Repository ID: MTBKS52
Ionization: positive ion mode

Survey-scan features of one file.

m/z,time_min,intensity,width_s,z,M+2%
642.589,17.66,3.5e1,7,-,-
677.673,17.66,2.3e1,4,-,-
598.824,17.66,2.2e1,7,-,-
508.937,17.66,2.0e1,8,-,-
1310.675,17.66,1.8e1,4,-,-
338.345,17.66,1.8e1,4,-,-
294.940,17.66,1.8e1,5,-,-
537.921,17.66,4.8e1,4,-,-
1278.727,17.66,4.0e1,5,-,-
692.703,17.66,3.9e1,4,-,-
780.887,17.66,1.5e1,4,-,-
717.698,17.66,1.3e1,3,-,-
1074.747,17.67,5.0e1,11,-,-
1314.766,17.67,5.0e1,5,-,-
1221.769,17.67,3.2e1,4,-,-
1482.681,17.67,2.6e1,5,-,-
1144.765,17.67,2.2e1,5,-,-
562.537,17.68,5.1e1,11,-,-
623.625,17.68,4.6e1,5,-,-
1149.803,17.68,4.2e1,9,-,-
1450.731,17.68,3.0e1,5,-,-
559.492,17.68,2.0e1,7,-,-
1414.705,17.68,1.9e1,4,-,-
1215.783,17.68,1.8e1,3,-,-
530.471,17.68,1.5e1,6,-,-
666.826,17.69,4.3e1,12,-,-
1450.707,17.69,3.5e1,9,-,-
1346.712,17.69,2.6e1,10,-,-
1550.668,17.69,2.5e1,8,-,-
242.928,17.69,2.4e1,8,-,-
1181.749,17.69,2.3e1,7,-,-
916.844,17.69,1.6e1,4,-,-
1288.752,17.69,1.5e1,4,-,-
401.941,17.70,5.1e1,16,-,-
1421.772,17.70,3.3e1,4,-,-
586.548,17.70,2.9e1,3,-,-
1249.734,17.70,2.9e1,8,-,-
698.658,17.70,2.7e1,5,-,-
631.603,17.70,2.6e1,4,-,-
975.824,17.70,2.5e1,6,-,-
1422.855,17.70,2.4e1,4,-,-
1686.622,17.70,2.1e1,2,-,-
1453.704,17.70,2.0e1,10,-,-
1126.770,17.70,1.8e1,5,-,-
1081.808,17.71,4.8e1,10,-,-
1382.740,17.71,4.4e1,7,-,-
1013.842,17.71,4.2e1,7,-,-
621.613,17.71,4.0e1,11,-,-
1285.782,17.71,3.4e1,6,-,-
1217.795,17.71,3.3e1,5,-,-
633.618,17.71,3.1e1,4,-,-
535.500,17.71,2.4e1,5,-,-
326.871,17.71,2.4e1,4,-,-
1111.781,17.71,2.2e1,8,-,-
1142.737,17.72,4.5e1,7,-,-
644.604,17.72,4.2e1,7,-,-
524.519,17.72,3.9e1,5,-,-
673.620,17.72,2.2e1,4,-,-
1414.686,17.72,3.0e1,4,-,-
574.541,17.72,3.0e1,6,-,-
703.864,17.72,2.8e1,11,-,-
907.820,17.72,2.6e1,10,-,-
526.544,17.72,2.5e1,6,-,-
446.894,17.72,2.5e1,4,-,-
294.943,17.72,2.0e1,6,-,-
635.622,17.73,4.2e1,5,-,-
628.576,17.73,3.3e1,18,1,-
822.974,17.73,1.8e1,5,-,-
804.809,17.73,1.8e1,4,-,-
509.486,17.73,1.7e1,3,-,-
722.422,17.73,1.7e1,6,-,-
688.671,17.74,4.7e1,8,-,-
609.623,17.74,4.3e1,3,-,-
665.666,17.74,3.3e1,4,-,-
534.504,17.74,3.2e1,5,-,-
656.607,17.74,3.0e1,13,-,-
677.563,17.74,2.9e1,3,-,-
546.501,17.74,2.8e1,9,-,-
537.519,17.74,2.6e1,4,-,-
520.487,17.74,2.5e1,6,-,-
1222.755,17.74,2.3e1,4,-,-
494.469,17.74,2.2e1,6,-,-
810.854,17.74,2.2e1,4,-,-
598.621,17.74,2.2e1,4,-,-
1489.705,17.74,2.1e1,4,-,-
1557.695,17.74,1.8e1,7,-,-
712.897,17.74,1.7e1,4,-,-
537.913,17.75,5.1e1,13,-,-
401.936,17.75,4.9e1,4,-,-
690.687,17.75,4.9e1,5,-,-
560.511,17.75,4.1e1,13,-,-
413.276,17.75,3.5e1,5,-,-
645.610,17.75,3.0e1,4,-,-
977.775,17.75,2.8e1,8,-,-
601.539,17.75,2.5e1,9,-,-
718.847,17.75,2.5e1,3,-,-
922.807,17.75,2.3e1,4,-,-
471.343,17.75,2.2e1,4,-,-
573.515,17.75,2.1e1,4,-,-
1247.781,17.75,1.8e1,6,-,-
554.571,17.76,4.5e1,8,-,-
591.575,17.76,4.1e1,3,-,-
605.584,17.76,4.1e1,9,-,-
1021.667,17.76,3.6e1,3,-,-
563.528,17.76,3.4e1,9,-,-
599.514,17.76,3.0e1,6,-,-
702.685,17.76,2.9e1,3,-,-
622.452,17.76,2.7e1,4,-,-
510.495,17.76,2.4e1,4,-,-
714.687,17.76,2.4e1,12,-,-
691.702,17.76,2.4e1,3,-,-
1145.736,17.76,1.5e1,6,-,-
569.849,17.76,1.3e1,4,-,-
644.615,17.77,4.3e1,4,-,-
771.840,17.77,2.9e1,9,-,-
617.590,17.77,2.6e1,3,-,-
780.876,17.77,2.5e1,3,-,-
525.516,17.77,2.4e1,4,-,-
615.565,17.77,2.2e1,5,-,-
527.531,17.77,1.6e1,6,-,-
674.657,17.77,5.2e1,8,-,-
540.545,17.77,4.8e1,4,1,-
621.606,17.77,4.2e1,4,-,-
686.659,17.77,3.5e1,6,-,-
716.699,17.77,2.7e1,8,-,-
547.499,17.77,2.5e1,4,-,-
694.732,17.77,2.5e1,4,-,-
584.612,17.77,2.3e1,4,-,-
129.989,17.78,5.0e1,21,-,-
588.551,17.78,4.2e1,8,-,-
145.985,17.78,2.5e1,3,-,-
523.503,17.78,2.0e1,4,-,-
637.651,17.79,3.9e1,3,-,-
441.297,17.79,3.7e1,4,-,-
215.127,17.79,3.3e1,8,-,-
587.533,17.79,2.6e1,7,-,-
518.469,17.79,2.0e1,5,-,-
400.808,17.82,3.2e1,3,-,-
671.650,17.82,2.2e1,4,-,-
668.602,17.82,2.0e1,5,-,-
467.275,17.83,1.9e1,3,-,-
225.905,17.83,4.3e1,4,-,-
124.959,17.83,3.4e1,7,-,-
178.992,17.83,3.0e1,2,-,-
325.825,17.84,2.3e1,4,-,-
108.962,17.85,2.2e1,7,-,-
139.467,17.85,2.0e1,4,-,-
446.721,17.86,3.2e1,5,-,-
240.886,17.87,2.6e1,3,-,-
575.643,17.87,1.2e1,4,-,-
425.767,17.88,4.6e1,6,-,-
212.886,17.88,2.8e1,5,-,-
174.956,17.88,3.8e1,4,-,-
429.742,17.88,3.6e1,3,-,-
458.738,17.88,3.5e1,4,1,-
413.749,17.88,3.2e1,4,-,-
426.753,17.88,2.3e1,3,-,-
211.896,17.88,1.5e1,5,-,-
325.819,17.88,1.5e1,3,-,-
293.856,17.89,3.1e1,4,-,-
199.987,17.89,2.8e1,9,-,-
140.999,17.90,2.0e1,4,-,-
144.985,17.90,2.0e1,3,-,-
117.962,17.90,1.8e1,5,-,-
131.974,17.90,1.3e1,4,-,-
262.859,17.91,2.9e1,4,-,-
124.955,17.91,2.5e1,6,-,-
479.711,17.91,1.7e1,5,-,-
187.966,17.91,1.6e1,5,-,-
158.004,17.91,1.1e1,4,-,-
167.986,17.91,1.0e1,3,-,-
420.787,17.92,4.7e1,3,-,-
156.969,17.92,4.2e1,12,-,-
145.935,17.92,4.0e1,4,-,-
180.990,17.92,1.7e1,7,-,-
142.962,17.93,4.9e1,3,-,-
110.519,17.93,3.3e1,9,-,-
163.995,17.93,2.1e1,11,-,-
494.810,17.93,2.0e1,2,-,-
195.989,17.93,1.5e1,4,-,-
112.962,17.94,5.2e1,3,-,-
139.967,17.94,4.4e1,4,-,-
139.991,17.94,4.0e1,4,-,-
287.886,17.94,2.8e1,7,-,-
244.880,17.94,1.2e1,3,-,-
136.461,17.94,1.3e1,10,-,-
160.966,17.94,1.0e1,3,-,-
350.866,17.95,3.2e1,5,-,-
309.846,17.96,3.0e1,7,-,-
225.895,17.96,1.4e1,5,-,-
275.889,17.97,3.8e1,11,-,-
309.839,17.97,2.5e1,4,-,-
405.793,17.97,2.4e1,5,-,-
117.935,17.97,2.1e1,5,-,-
210.926,17.98,4.8e1,5,-,-
338.841,17.98,4.4e1,5,-,-
146.977,17.98,2.2e1,8,-,-
187.955,17.98,1.4e1,3,-,-
231.917,17.98,1.3e1,2,-,-
145.930,17.99,3.1e1,9,-,-
133.972,17.99,2.4e1,9,-,-
155.989,17.99,1.9e1,4,-,-
410.771,17.99,1.9e1,4,-,-
607.670,17.99,1.8e1,8,-,-
235.945,17.99,1.8e1,3,-,-
109.022,17.99,1.4e1,14,-,-
127.458,17.99,1.4e1,9,-,-
492.741,17.99,1.0e1,5,-,-
310.852,17.99,4.8e1,4,-,-
236.948,17.99,3.8e1,6,-,-
386.828,17.99,2.9e1,13,-,-
261.902,17.99,1.7e1,4,-,-
332.875,17.99,1.6e1,6,-,-
144.984,18.00,2.9e1,6,-,-
185.919,18.00,1.8e1,9,-,-
249.384,18.00,1.6e1,4,-,-
426.850,18.00,1.6e1,5,-,-
125.971,18.00,1.2e1,5,-,-
459.753,18.00,1.2e1,4,-,-
404.804,18.01,1.4e1,8,-,-
173.952,18.01,1.4e1,10,-,-
185.960,18.02,4.7e1,8,-,-
305.867,18.02,4.6e1,5,-,-
125.470,18.02,2.3e1,12,-,-
503.761,18.02,2.2e1,7,-,-
276.900,18.02,1.6e1,5,-,-
327.854,18.02,1.6e1,4,-,-
652.659,18.02,1.5e1,6,-,-
134.479,18.02,1.4e1,15,-,-
246.409,18.02,1.3e1,4,-,-
145.980,18.02,1.1e1,4,-,-
185.963,18.03,4.2e1,6,-,-
249.390,18.03,1.5e1,6,-,-
137.985,18.03,1.4e1,3,-,-
110.520,18.04,2.5e1,6,-,-
152.994,18.05,1.3e1,5,-,-
206.431,18.05,1.2e1,6,-,-
176.973,18.05,1.1e1,3,-,-
415.755,18.05,2.2e1,10,-,-
112.960,18.06,4.4e1,16,-,-
139.965,18.06,4.4e1,7,-,-
126.963,18.06,2.2e1,10,-,-
414.743,18.07,5.2e1,12,-,-
293.847,18.07,3.5e1,5,-,-
537.701,18.07,1.1e1,7,-,-
241.394,18.08,1.4e1,6,-,-
603.663,18.08,1.3e1,6,-,-
310.847,18.09,5.2e1,21,-,-
287.890,18.09,4.7e1,8,-,-
165.449,18.09,4.2e1,9,2,-
363.792,18.09,3.0e1,7,-,-
146.981,18.09,1.1e1,4,-,-
242.886,18.09,1.0e1,4,-,-
145.933,18.10,3.2e1,6,-,-
276.897,18.10,2.1e1,4,-,-
607.660,18.10,1.6e1,7,-,-
340.838,18.10,1.6e1,4,-,-
299.862,18.10,1.2e1,5,-,-
127.964,18.10,1.1e1,6,-,-
172.963,18.10,1.0e1,4,-,-
305.875,18.10,4.1e1,3,-,-
140.960,18.10,2.0e1,7,-,-
241.883,18.11,3.6e1,5,-,-
131.930,18.11,1.3e1,6,-,-
117.938,18.12,2.1e1,12,-,-
244.872,18.12,1.3e1,6,-,-
210.929,18.13,2.5e1,5,-,-
195.925,18.13,1.3e1,5,-,-
411.774,18.13,1.2e1,3,-,-
187.961,18.14,1.1e1,8,-,-
159.968,18.15,5.0e1,17,-,-
115.969,18.15,3.7e1,12,-,-
131.974,18.15,2.2e1,7,-,-
304.894,18.16,1.9e1,3,-,-
144.934,18.16,1.7e1,8,-,-
166.448,18.16,1.1e1,6,-,-
338.841,18.17,3.5e1,4,-,-
263.865,18.17,3.2e1,4,-,-
385.832,18.17,2.1e1,5,-,-
386.837,18.17,1.6e1,4,-,-
129.958,18.17,1.3e1,8,-,-
125.468,18.17,1.3e1,5,-,-
408.786,18.18,3.1e1,11,-,-
185.962,18.18,1.8e1,4,-,-
293.847,18.19,5.0e1,8,-,-
140.994,18.19,2.0e1,9,-,-
145.961,18.20,1.4e1,6,-,-
270.888,18.20,1.1e1,4,-,-
363.798,18.21,3.5e1,7,-,-
153.947,18.21,1.7e1,6,-,-
398.754,18.21,1.3e1,5,-,-
125.472,18.21,1.2e1,5,-,-
125.968,18.21,1.0e1,9,-,-
115.968,18.21,3.4e1,10,-,-
126.969,18.21,2.0e1,4,-,-
153.942,18.21,1.3e1,6,-,-
338.846,18.22,4.1e1,7,-,-
263.869,18.22,3.2e1,10,-,-
117.963,18.22,1.5e1,14,-,-
318.789,18.23,2.0e1,6,-,-
303.884,18.23,1.7e1,10,-,-
234.952,18.25,2.9e1,8,-,-
117.938,18.25,2.3e1,8,-,-
149.953,18.25,1.4e1,6,-,-
144.987,18.25,1.3e1,5,-,-
310.852,18.26,3.4e1,10,-,-
276.897,18.27,2.2e1,4,-,-
145.935,18.28,3.7e1,4,-,-
131.973,18.28,1.4e1,3,-,-
293.846,18.29,3.2e1,3,-,-
217.860,18.31,1.6e1,3,-,-
410.781,18.31,1.3e1,3,-,-
184.987,18.32,1.9e1,3,-,-
172.000,18.32,1.2e1,5,-,-
144.935,18.32,1.5e1,11,-,-
135.945,18.32,1.2e1,4,-,-
117.935,18.33,2.3e1,4,-,-
140.964,18.33,1.2e1,6,-,-
139.967,18.34,5.1e1,16,-,-
398.749,18.35,1.0e1,5,-,-
146.940,18.37,2.1e1,6,-,-
241.882,18.37,1.6e1,7,-,-
276.899,18.37,1.3e1,3,-,-
261.873,18.37,1.1e1,4,-,-
171.996,18.38,1.1e1,4,-,-
143.961,18.39,5.1e1,62,-,-
135.950,18.39,1.2e1,2,-,-
145.933,18.41,4.2e1,5,-,-
235.866,18.41,1.5e1,4,-,-
159.969,18.42,3.1e1,16,-,-
414.750,18.43,2.4e1,9,-,-
293.851,18.43,2.0e1,5,-,-
338.840,18.44,2.8e1,4,-,-
144.939,18.44,1.4e1,6,-,-
241.890,18.45,2.0e1,3,-,-
414.744,18.45,1.5e1,4,-,-
338.847,18.47,2.7e1,10,-,-
111.024,18.47,1.3e1,6,-,-
140.996,18.47,1.1e1,6,-,-
131.974,18.52,1.0e1,3,-,-
241.883,18.53,1.9e1,5,1,-
114.968,18.54,3.1e1,15,-,-
146.941,18.54,2.6e1,7,-,-
310.854,18.54,1.5e1,6,-,-
234.948,18.56,1.3e1,4,-,-
163.944,18.58,1.7e1,9,-,-
262.868,18.59,1.1e1,8,-,-
112.958,18.60,1.3e1,3,-,-
186.957,18.60,3.4e1,7,-,-
139.963,18.60,2.9e1,4,-,-
262.859,18.60,1.2e1,5,-,-
100.935,18.61,2.2e1,9,-,-
111.028,18.62,1.1e1,7,-,-
146.938,18.65,3.0e1,4,1,-
115.963,18.65,1.4e1,4,-,-
145.933,18.66,4.3e1,16,-,-
408.784,18.66,1.9e1,6,-,-
154.973,18.70,1.1e1,4,-,-
241.891,18.71,1.4e1,6,-,-
142.963,18.73,3.0e1,3,-,-
100.932,18.73,1.9e1,5,-,-
182.986,18.74,1.7e1,4,-,-
263.871,18.74,1.7e1,7,-,-
128.951,18.75,4.9e1,7,1,-
235.872,18.76,1.3e1,3,-,-
193.924,18.76,2.0e1,15,-,-
258.890,18.77,3.7e1,9,-,-
139.026,18.77,1.4e1,3,-,-
142.965,18.78,2.9e1,8,-,-
114.969,18.78,2.1e1,3,-,-
100.935,18.79,1.5e1,4,-,-
241.885,18.81,1.4e1,8,-,-
139.971,18.82,2.8e1,6,-,-
139.963,18.83,2.3e1,7,-,-
246.864,18.84,1.9e1,11,-,-
154.971,18.85,1.0e1,4,-,-
163.945,18.89,1.8e1,8,-,-
100.933,18.92,1.9e1,9,-,-
142.963,18.92,2.2e1,5,-,-
114.964,18.92,1.5e1,3,-,-
146.941,18.94,3.1e1,22,-,-
107.953,18.94,2.4e1,27,-,-
135.945,18.97,3.0e1,5,-,-
163.940,18.97,2.1e1,8,-,-
100.937,18.98,1.1e1,4,-,-
111.971,18.98,1.3e1,5,-,-
414.747,18.98,1.1e1,6,-,-
193.921,19.00,1.1e1,5,-,-
195.919,19.01,1.1e1,4,-,-
130.967,19.02,4.4e1,10,-,-
114.967,19.02,1.3e1,3,-,-
135.948,19.03,4.4e1,16,-,-
186.962,19.07,3.2e1,8,-,-
146.943,19.08,2.6e1,8,-,-
145.933,19.11,4.1e1,3,-,-
100.933,19.11,2.2e1,7,-,-
262.856,19.12,1.0e1,4,-,-
258.886,19.13,2.3e1,4,-,-
111.028,19.13,1.1e1,12,-,-
163.942,19.14,2.3e1,13,-,-
